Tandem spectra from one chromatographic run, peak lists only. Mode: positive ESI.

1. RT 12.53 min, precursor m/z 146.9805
64.9274 100
105.9543 13
123.9650 7
79.0544 4

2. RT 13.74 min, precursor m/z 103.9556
62.9288 100
60.0806 49
58.0649 37
60.9576 10

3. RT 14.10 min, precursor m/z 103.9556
62.9288 100
60.0806 50
58.0649 41
60.9576 7

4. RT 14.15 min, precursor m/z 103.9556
62.9287 100
60.0805 55
58.0649 37
102.0702 6

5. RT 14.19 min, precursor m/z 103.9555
62.9288 100
60.0806 48
58.0650 39
60.9577 5

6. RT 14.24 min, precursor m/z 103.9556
62.9288 100
60.0806 40
58.0649 30

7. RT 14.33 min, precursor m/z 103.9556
62.9288 100
60.0806 54
58.0649 35
101.9670 6

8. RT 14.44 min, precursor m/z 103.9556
62.9288 100
60.0806 58
58.0649 31

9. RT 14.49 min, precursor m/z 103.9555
62.9292 100
60.0810 60
58.0653 38

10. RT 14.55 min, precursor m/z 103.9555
62.9293 100
60.0810 57
58.0654 36
98.0620 5

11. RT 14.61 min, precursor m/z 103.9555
62.9288 100
60.0806 71
58.0649 41

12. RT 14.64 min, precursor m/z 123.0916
123.0913 100
82.0647 31
81.0695 8
79.0538 6
55.0540 5
80.0573 5
67.0413 4
80.0491 4
67.0538 4
53.0383 2
108.0678 2
65.0383 2
108.0759 2
56.9646 2
95.0489 1
54.0417 1
82.0194 1
106.0648 1
110.0425 1
61.9724 1

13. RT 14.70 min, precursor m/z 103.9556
62.9289 100
60.0807 57
58.0650 35

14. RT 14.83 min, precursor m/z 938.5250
237.1123 100
209.1172 57
293.1730 13
163.1119 8
181.0486 7
245.9603 6
179.8717 6
220.1493 6

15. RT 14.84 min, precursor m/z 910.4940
237.1126 100
209.1174 62
313.2741 26
163.1118 9
293.1743 8
409.0106 7
623.9036 7
323.3335 7
108.8924 4

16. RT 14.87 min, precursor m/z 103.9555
62.9288 100
60.0806 89
58.0649 33
56.0492 5

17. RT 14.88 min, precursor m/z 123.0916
123.0914 100
82.0649 30
79.0540 7
81.0696 6
55.0541 6
80.0573 5
67.0414 4
67.0539 4
80.0492 3
65.0383 2
108.0763 2
108.0681 2
53.0385 2
106.0644 1
56.0494 1
68.0498 1
93.8712 1

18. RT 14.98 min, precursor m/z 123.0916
123.0914 100
82.0649 29
55.0541 6
80.0573 6
79.0539 6
81.0696 5
67.0415 5
67.0540 4
80.0492 3
108.0680 3
65.0384 2
95.0492 2
53.0384 1
108.0757 1
96.0802 1
106.0652 1
68.0488 1
95.0847 1

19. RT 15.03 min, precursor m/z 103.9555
62.9288 100
60.0806 92
58.0649 40
59.0727 6

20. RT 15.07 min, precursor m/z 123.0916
123.0914 100
82.0649 31
81.0696 7
67.0414 6
55.0541 6
80.0573 6
79.0540 5
67.0539 4
108.0679 3
80.0493 3
65.0383 2
53.0384 2
108.0763 2
95.0487 1
107.0682 1
96.0438 1
54.0418 1
56.0495 1

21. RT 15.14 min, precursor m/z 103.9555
62.9288 100
60.0806 80
58.0649 38
56.0496 5

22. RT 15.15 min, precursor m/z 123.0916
123.0915 100
82.0649 30
81.0696 6
55.0541 6
79.0540 5
80.0574 5
67.0414 5
67.0540 4
108.0681 3
80.0491 3
65.0384 3
53.0384 2
108.0761 1
95.0492 1
54.0416 1
96.0809 1
95.0855 1
77.0382 1

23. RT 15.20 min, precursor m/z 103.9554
60.0806 100
62.9288 100
58.0650 47

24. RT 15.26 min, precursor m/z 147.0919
64.9271 100
123.9643 12
147.0918 10
105.9537 8
79.0541 3

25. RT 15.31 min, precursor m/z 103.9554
62.9288 100
60.0806 91
58.0650 36

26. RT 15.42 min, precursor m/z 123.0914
123.0915 100
82.0649 31
55.0541 6
79.0540 5
80.0574 5
81.0697 5
67.0414 5
67.0540 3
108.0680 3
80.0492 2
65.0385 2
53.0385 2
108.0762 1
96.0807 1
95.0491 1

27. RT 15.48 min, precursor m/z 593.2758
310.3127 100
533.2568 40
593.2801 31
309.3287 16
327.3358 8
310.3463 6
391.3536 5
160.8609 5
528.4916 5
447.2141 5
570.5881 5

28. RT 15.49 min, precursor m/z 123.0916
123.0915 100
82.0649 30
67.0414 6
55.0541 5
79.0540 5
80.0574 5
81.0696 4
67.0541 3
108.0680 3
80.0492 3
65.0384 2
108.0765 2
53.0385 2
95.0491 1
106.0649 1

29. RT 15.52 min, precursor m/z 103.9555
62.9288 100
60.0805 96
58.0649 38
56.0494 5

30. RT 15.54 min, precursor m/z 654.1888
594.1675 100
494.1519 58
566.2470 50
521.1351 38
537.1705 10
522.1440 8
520.1294 7
565.2436 6
504.2460 4
522.2531 4
548.2382 4
594.0578 4
654.1808 4
283.2636 3
595.1707 3
506.1147 2
651.6494 2

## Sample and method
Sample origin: Piper
Mass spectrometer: Orbitrap ID-X
Preparation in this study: Leaf tissue extracted with ethanol/water (75:25); LC-HRMS on Orbitrap ID-X, dd-MS2 acquisition, 1 uL injection.
Method: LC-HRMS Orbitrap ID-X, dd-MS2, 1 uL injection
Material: leaf
Extract: ethanol/water 75:25
Project: Piper Plants LC-HRMS Screening
Keywords: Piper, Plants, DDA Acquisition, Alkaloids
